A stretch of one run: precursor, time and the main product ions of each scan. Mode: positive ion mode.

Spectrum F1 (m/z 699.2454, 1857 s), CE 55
strong (>30%): 90.771 126.264 149.997 150.623 208.178 283.631 591.553

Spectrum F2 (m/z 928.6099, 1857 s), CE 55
strong (>30%): 155.884 215.884 408.654 425.295

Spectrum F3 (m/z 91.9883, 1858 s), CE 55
strong (>30%): 57.310 59.225 65.934 69.528 69.726 76.359 84.246

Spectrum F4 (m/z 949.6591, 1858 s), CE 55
strong (>30%): 74.917 122.340 802.467

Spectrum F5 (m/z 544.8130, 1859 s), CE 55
strong (>30%): 65.615 107.974 108.388 110.741 126.803 153.483

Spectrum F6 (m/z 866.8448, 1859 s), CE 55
strong (>30%): 77.346 96.954 154.749 265.399 286.432 461.194

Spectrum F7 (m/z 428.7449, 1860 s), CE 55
strong (>30%): 52.930 72.027 133.044 138.841 162.867 167.077 389.880

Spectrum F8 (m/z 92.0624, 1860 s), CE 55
strong (>30%): 68.644 73.902 81.579

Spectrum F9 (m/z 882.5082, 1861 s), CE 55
strong (>30%): 77.887 122.891 168.854 409.873 725.428

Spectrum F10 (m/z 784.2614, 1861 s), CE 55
strong (>30%): 62.431 69.010 88.672 111.439

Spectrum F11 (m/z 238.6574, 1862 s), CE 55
strong (>30%): 56.509 70.902 115.127 134.815 178.337

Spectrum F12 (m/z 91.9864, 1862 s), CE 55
strong (>30%): 50.467 51.587 55.465 69.885 74.430 79.882

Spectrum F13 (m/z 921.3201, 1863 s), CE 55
strong (>30%): 66.064 69.442 106.658 119.463 135.961 200.058 222.311

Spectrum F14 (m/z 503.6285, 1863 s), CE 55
strong (>30%): 82.056 179.917 245.014 318.904 324.089 471.305

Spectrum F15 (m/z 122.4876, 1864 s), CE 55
strong (>30%): 61.884 91.755 94.545

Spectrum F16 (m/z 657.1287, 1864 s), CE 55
strong (>30%): 54.635 91.253 95.416 101.823 121.249 132.271 143.509 149.003 149.016 167.871 174.474 308.522

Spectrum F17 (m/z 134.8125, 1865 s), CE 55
strong (>30%): 52.786 70.776 71.361 77.850 91.003 125.187

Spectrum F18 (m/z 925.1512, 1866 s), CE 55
strong (>30%): 125.899 142.049 293.268 382.429 427.920 863.482

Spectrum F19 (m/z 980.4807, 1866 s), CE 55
strong (>30%): 109.875 154.026 243.240 257.918 282.252 410.191 778.069 935.929

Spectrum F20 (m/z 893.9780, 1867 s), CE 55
strong (>30%): 98.046 132.937 161.895 264.332 298.916 321.914 395.428 438.732 618.839 865.001 891.789

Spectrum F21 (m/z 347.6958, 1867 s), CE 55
strong (>30%): 79.885 85.067 124.944 185.878 234.133 250.237

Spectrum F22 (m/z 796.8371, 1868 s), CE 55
strong (>30%): 58.822 77.303 79.408 79.509 82.006 107.177 128.871

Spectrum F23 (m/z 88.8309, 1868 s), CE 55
strong (>30%): 63.243 74.998 81.257

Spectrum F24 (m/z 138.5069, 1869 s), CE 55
strong (>30%): 50.880 60.612 70.385 79.167 104.535 116.592 119.818

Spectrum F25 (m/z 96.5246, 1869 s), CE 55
strong (>30%): 71.275 73.861 76.343 84.707 87.325 87.344 91.221

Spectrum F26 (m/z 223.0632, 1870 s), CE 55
strong (>30%): 51.273 52.181 53.550 54.226 61.470 64.953 69.351 79.574 91.649 92.345 95.162 101.303 104.936 107.199 119.335

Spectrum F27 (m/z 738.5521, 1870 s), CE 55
strong (>30%): 51.641 58.821 87.609 214.338 225.896 229.679 677.666

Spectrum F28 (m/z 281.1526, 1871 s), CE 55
strong (>30%): 55.276 60.736 78.761 81.362 81.534 130.243 183.956

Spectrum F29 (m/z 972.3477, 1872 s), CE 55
strong (>30%): 68.927 71.777 84.199 84.223 84.572 87.485 128.648 141.408 506.608 617.631

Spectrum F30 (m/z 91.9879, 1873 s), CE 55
strong (>30%): 52.748 53.043 65.890 78.879 82.782

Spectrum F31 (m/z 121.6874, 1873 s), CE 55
strong (>30%): 103.747 110.520

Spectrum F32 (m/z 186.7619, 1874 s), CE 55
strong (>30%): 53.345 55.312 55.874 67.511 71.497 77.207 78.079 89.746 152.245 171.217

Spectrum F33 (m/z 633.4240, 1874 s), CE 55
strong (>30%): 111.985 155.815 278.113 292.728 349.204 361.368 532.845

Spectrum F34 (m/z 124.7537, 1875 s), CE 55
strong (>30%): 57.988 58.826 59.714 60.638 63.736 100.535 106.510 113.629 114.742 118.676

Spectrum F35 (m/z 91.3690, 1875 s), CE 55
strong (>30%): 57.010 57.097

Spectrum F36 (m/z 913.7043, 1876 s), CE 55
strong (>30%): 65.917 76.027 172.821 257.317 279.956 613.067 678.296

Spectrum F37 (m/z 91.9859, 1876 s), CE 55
strong (>30%): 52.021 53.105 55.796 66.481 80.141 84.465 85.669

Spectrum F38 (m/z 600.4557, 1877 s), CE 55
strong (>30%): 62.095 62.184 64.535 77.177 91.182 93.488 147.437 207.633 346.203 547.854

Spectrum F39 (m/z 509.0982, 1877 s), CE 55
strong (>30%): 51.085 55.095 73.091 76.191 101.175 165.567 183.950

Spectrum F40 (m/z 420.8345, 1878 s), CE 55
strong (>30%): 304.689 306.163 315.119 340.712

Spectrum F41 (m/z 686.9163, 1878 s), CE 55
strong (>30%): 64.629 95.558 174.940

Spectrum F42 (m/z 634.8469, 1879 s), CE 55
strong (>30%): 50.086 54.631 57.445 71.480 72.180 90.177 95.265 262.791 285.668 317.470

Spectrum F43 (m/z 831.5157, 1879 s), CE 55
strong (>30%): 59.968 467.187 540.657 713.416

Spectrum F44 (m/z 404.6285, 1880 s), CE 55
strong (>30%): 59.958 79.084 97.920 198.161 253.124 307.985 331.854

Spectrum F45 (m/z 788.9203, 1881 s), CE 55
strong (>30%): 376.723 436.224 512.511 567.706 741.679 762.997

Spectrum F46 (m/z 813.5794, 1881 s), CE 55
strong (>30%): 62.296 689.165

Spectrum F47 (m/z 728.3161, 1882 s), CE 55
strong (>30%): 111.928 161.197 168.808 221.109 293.777 293.905 619.344 689.361

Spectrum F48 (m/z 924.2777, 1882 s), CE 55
strong (>30%): 78.048 105.874 106.870 152.132 211.961 297.870 755.923 893.817

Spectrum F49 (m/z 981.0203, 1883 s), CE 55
strong (>30%): 69.989 75.036 88.037 245.115 310.388 377.951 398.450

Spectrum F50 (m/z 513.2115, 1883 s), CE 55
strong (>30%): 58.431 65.385 67.276 67.575 107.633 144.111 229.848

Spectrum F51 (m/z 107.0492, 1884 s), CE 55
strong (>30%): 50.047 52.925 53.006 59.970 64.971 67.039 67.922 69.061 70.067 72.050 74.047 75.970 78.925 84.093 88.015 93.006 102.094 102.989

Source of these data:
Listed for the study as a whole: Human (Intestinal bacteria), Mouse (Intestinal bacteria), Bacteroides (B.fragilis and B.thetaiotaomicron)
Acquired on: Thermo Q-Exactive HF
Preparation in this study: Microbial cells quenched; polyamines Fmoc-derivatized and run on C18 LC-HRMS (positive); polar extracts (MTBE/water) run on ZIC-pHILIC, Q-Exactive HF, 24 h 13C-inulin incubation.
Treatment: 13C-labelled inulin tracer
Material: microbial cells
Time: 24 h
Method: Fmoc-derivatization-LC-HRMS
This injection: sample source: Human feces
Dataset: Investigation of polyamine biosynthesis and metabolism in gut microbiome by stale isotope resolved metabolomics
